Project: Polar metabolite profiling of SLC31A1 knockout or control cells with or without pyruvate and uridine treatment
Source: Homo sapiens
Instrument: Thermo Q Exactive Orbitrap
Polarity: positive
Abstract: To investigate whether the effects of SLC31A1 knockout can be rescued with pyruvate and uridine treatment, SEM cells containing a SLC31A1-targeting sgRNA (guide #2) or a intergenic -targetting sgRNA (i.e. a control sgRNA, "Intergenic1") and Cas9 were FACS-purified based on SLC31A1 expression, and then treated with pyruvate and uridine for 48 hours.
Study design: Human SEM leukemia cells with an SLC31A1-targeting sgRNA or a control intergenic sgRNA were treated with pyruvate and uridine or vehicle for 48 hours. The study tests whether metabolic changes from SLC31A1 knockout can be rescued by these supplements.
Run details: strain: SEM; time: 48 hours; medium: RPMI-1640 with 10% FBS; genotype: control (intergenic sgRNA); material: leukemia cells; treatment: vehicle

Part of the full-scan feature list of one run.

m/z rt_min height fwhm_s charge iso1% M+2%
300.897 17.47 3.4e4 11 - - -
356.855 17.50 7.0e4 8 - - -
266.897 17.50 4.1e4 9 - - -
322.878 17.50 3.7e4 9 - - -
332.900 17.50 3.3e4 6 - - -
308.885 17.50 3.1e4 9 - - -
366.871 17.50 2.9e4 28 - - -
204.923 17.50 2.5e4 9 - - -
550.814 17.50 2.5e4 6 - - -
374.856 17.50 2.4e4 11 - - -
203.223 17.52 7.7e4 59 - - -
464.843 17.52 6.0e4 11 - - -
396.847 17.52 4.6e4 11 - - -
570.808 17.52 4.6e4 11 - - -
462.819 17.52 3.8e4 6 - - -
676.766 17.52 3.3e4 6 - - -
191.128 17.55 1.3e5 484 - - -
150.027 17.57 3.6e4 312 - - -
418.870 17.57 3.3e4 8 - - -
222.112 17.60 3.2e4 11 - - -
250.177 17.60 2.8e4 6 - - -
168.085 17.60 2.7e4 64 - - -
273.167 17.62 3.8e4 5 - - -
147.055 17.62 3.4e4 31 - - -
102.055 17.67 3.2e5 196 - - -
100.112 17.67 1.4e5 43 - - -
128.943 17.70 2.3e5 9 - - -
89.107 17.70 1.7e5 162 - - -
143.154 17.70 1.0e5 585 - - -
908.742 17.70 1.0e5 9 - - -
329.004 17.70 9.5e4 63 - - -
315.174 17.70 6.1e4 7 - - -
290.883 17.72 1.0e5 7 - - -
84.963 17.75 3.2e5 9 - - -
771.776 17.75 3.1e5 20 - - -
123.055 17.75 2.6e5 9 - - -
235.016 17.75 1.7e5 7 - - -
75.200 17.75 1.1e5 23 - - -
332.868 17.77 2.6e5 9 - - -
550.871 17.77 2.1e5 16 - - -
